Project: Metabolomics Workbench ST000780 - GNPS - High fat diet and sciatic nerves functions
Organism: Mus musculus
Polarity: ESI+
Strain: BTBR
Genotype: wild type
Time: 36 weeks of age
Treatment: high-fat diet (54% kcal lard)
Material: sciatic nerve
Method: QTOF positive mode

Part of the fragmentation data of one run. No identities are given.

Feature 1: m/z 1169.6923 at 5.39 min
m/z	интенсивность
1152.6975	0.04
1134.7090	0.01
1134.6910	0.01
975.6668	1.00
608.4588	0.02
259.1704	0.02
253.0893	0.39
195.0361	0.09
59.0621	0.03

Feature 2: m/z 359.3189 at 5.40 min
m/z	интенсивность
342.3657	1.00
342.0980	0.51
341.3249	0.04
341.3018	0.14
298.9534	0.12
267.2660	0.10
254.9648	0.04
241.1240	0.05
239.0022	0.05
153.0651	0.05

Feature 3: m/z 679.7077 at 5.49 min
m/z	интенсивность
679.7036	0.08
550.4878	0.02
496.4359	0.02
340.3606	0.31
185.0766	0.19
184.0734	1.00
124.9994	0.02
59.0624	0.04

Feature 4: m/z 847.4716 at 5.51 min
m/z	интенсивность
847.4749	1.00
830.5284	0.05
789.6376	0.02
750.5828	0.50
723.5328	0.01
662.6163	0.10
587.5342	0.06
401.1917	0.02
195.0362	0.53
116.9682	0.04

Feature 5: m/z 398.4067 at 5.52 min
m/z	интенсивность
398.4078	0.33
340.3607	0.16
340.3495	0.12
338.9744	0.02
256.9630	0.02
195.0374	0.20
149.0231	0.12
100.1184	0.01
100.1120	0.06
59.0620	1.00

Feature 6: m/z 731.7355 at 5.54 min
m/z	интенсивность
731.7403	0.22
722.9612	0.16
713.5810	0.36
655.5363	0.96
549.5491	0.16
366.3698	1.00
349.3502	0.17
266.2702	0.17
184.0732	0.58
59.0625	0.20

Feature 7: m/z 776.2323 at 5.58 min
m/z	интенсивность
776.2294	1.00
741.1918	0.16
503.1076	0.15
445.1187	0.24
429.0876	0.22
371.1005	0.48
355.0683	0.49
341.0153	0.18
281.0516	0.17
266.9976	0.10

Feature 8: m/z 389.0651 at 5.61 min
m/z	интенсивность
389.0645	0.06
371.0539	0.18
329.0072	0.01
195.0362	1.00
152.9884	0.02
134.9783	0.04
116.9682	0.27

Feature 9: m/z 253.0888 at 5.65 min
m/z	интенсивность
253.0896	0.12
195.0363	1.00
152.9901	0.03
134.9792	0.06
116.9685	0.74
114.9519	0.03
88.9376	0.02
59.0631	0.44

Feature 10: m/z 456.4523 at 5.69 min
m/z	интенсивность
456.4526	1.00
439.4367	0.18
368.2886	0.14
358.9520	0.41
356.9828	0.11
344.9368	0.17
330.9212	0.10
292.0219	0.56
232.9828	0.31
59.0626	0.81

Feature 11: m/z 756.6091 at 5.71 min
m/z	интенсивность
756.6087	1.00
738.6127	0.12
698.5476	0.09
680.5485	0.23
627.5192	0.05
576.5554	0.05
518.4943	0.14
262.2521	0.05
185.0771	0.08
184.0727	0.33

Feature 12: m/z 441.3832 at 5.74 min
m/z	интенсивность
424.2690	0.19
406.2484	0.14
383.3089	0.93
364.1964	0.22
298.9536	0.08
195.0384	0.13
135.0734	0.11
129.1403	0.08
100.1157	0.09
59.0632	1.00

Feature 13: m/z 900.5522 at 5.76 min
m/z	интенсивность
900.5530	1.00
841.4850	0.11
803.6467	0.08
717.4795	0.09
706.5244	0.24
705.5252	0.07
623.5320	0.13
623.4968	0.07
603.5354	0.07
184.0735	0.07

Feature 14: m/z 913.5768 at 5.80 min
m/z	интенсивность
913.5803	1.00
855.5731	0.48
854.5615	0.03
728.5656	0.89
727.5949	0.02
727.5649	0.05
719.5662	0.63
653.5494	0.10
652.5185	0.03
184.0717	0.12

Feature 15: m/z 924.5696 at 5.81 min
m/z	интенсивность
924.5621	0.26
730.5359	1.00
184.0720	0.12

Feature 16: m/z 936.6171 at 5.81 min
m/z	интенсивность
936.6158	0.19
878.5624	1.00
837.5603	0.11
822.6395	0.09
804.6609	0.07
804.6245	0.16
742.5613	0.14
742.5311	0.11
652.5269	0.09
184.0737	0.12

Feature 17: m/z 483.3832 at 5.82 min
m/z	интенсивность
483.3873	1.00
427.3626	0.03
409.3593	0.12
270.2763	0.02
199.1261	0.04
199.1145	0.04
123.1200	0.02
117.0380	0.38
99.0281	0.04
95.0912	0.02

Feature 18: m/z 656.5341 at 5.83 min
m/z	интенсивность
656.5396	1.00
621.4250	0.07
591.3994	0.07
591.3753	0.04
591.3517	0.06
579.3475	0.04
309.0437	0.13
282.2819	0.07
195.0387	0.06
59.0625	0.31

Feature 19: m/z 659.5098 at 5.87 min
m/z	интенсивность
659.5132	1.00
657.3809	0.03
601.4660	0.12
583.4467	0.08
510.4646	0.02
471.3994	0.25
414.3027	0.02
413.2898	0.03
394.3729	0.03
59.0629	0.06

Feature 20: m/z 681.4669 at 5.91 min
m/z	интенсивность
681.4726	1.00
664.4682	0.03
623.5109	0.04
623.4843	0.12
547.4111	0.07
529.3743	0.03
413.3259	0.06
267.2771	0.04
184.0717	0.03
119.0869	0.21

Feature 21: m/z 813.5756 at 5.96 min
m/z	интенсивность
672.5076	0.01
628.5366	1.00
627.5325	0.12
342.3091	0.06
341.3053	0.06

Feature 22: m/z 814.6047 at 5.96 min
m/z	интенсивность
756.5545	0.42
673.5164	0.01
629.5455	1.00
628.5380	0.12
627.5356	0.09
343.3112	0.01
342.3098	0.04
341.3053	0.02
184.0730	0.07

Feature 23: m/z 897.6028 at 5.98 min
m/z	интенсивность
897.6042	0.18
703.5756	1.00
184.0735	0.20

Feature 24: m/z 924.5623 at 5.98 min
m/z	интенсивность
924.5651	0.33
756.5463	0.04
730.5380	1.00
184.0727	0.12

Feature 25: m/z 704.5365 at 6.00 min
m/z	интенсивность
702.3233	0.05
686.5694	0.08
185.0769	0.34
184.0741	1.00
125.0006	0.05
86.0979	0.02

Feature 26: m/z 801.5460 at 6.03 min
m/z	интенсивность
801.5461	1.00
783.6554	0.06
742.4703	0.05
682.4463	0.03
675.5223	0.03
621.5992	0.03
616.5370	0.04
591.5343	0.04
444.2142	0.02
184.0742	0.10

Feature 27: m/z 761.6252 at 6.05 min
m/z	интенсивность
703.5730	1.00
685.5648	0.01
620.5309	0.05
620.4653	0.01
604.5399	0.03
576.5068	0.04
339.2893	0.01
185.0761	0.04
184.0732	0.58

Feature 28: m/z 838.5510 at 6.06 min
m/z	интенсивность
838.5515	0.79
697.5179	0.35
653.5484	1.00
652.5358	0.02
651.5345	0.02
604.5404	0.01

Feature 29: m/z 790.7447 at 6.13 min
m/z	интенсивность
790.7414	0.01
649.5142	0.09
605.5424	0.60
604.5339	0.08
603.5335	0.06
591.5381	0.02
404.3882	0.31
386.3783	0.02
369.3513	1.00
184.0728	0.04

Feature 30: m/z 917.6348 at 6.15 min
m/z	интенсивность
917.6222	0.18
900.6558	0.10
900.6111	0.40
900.5676	0.16
882.6851	0.06
820.6208	1.00
802.6660	0.07
640.5717	0.90
639.5827	0.06
237.0838	0.11
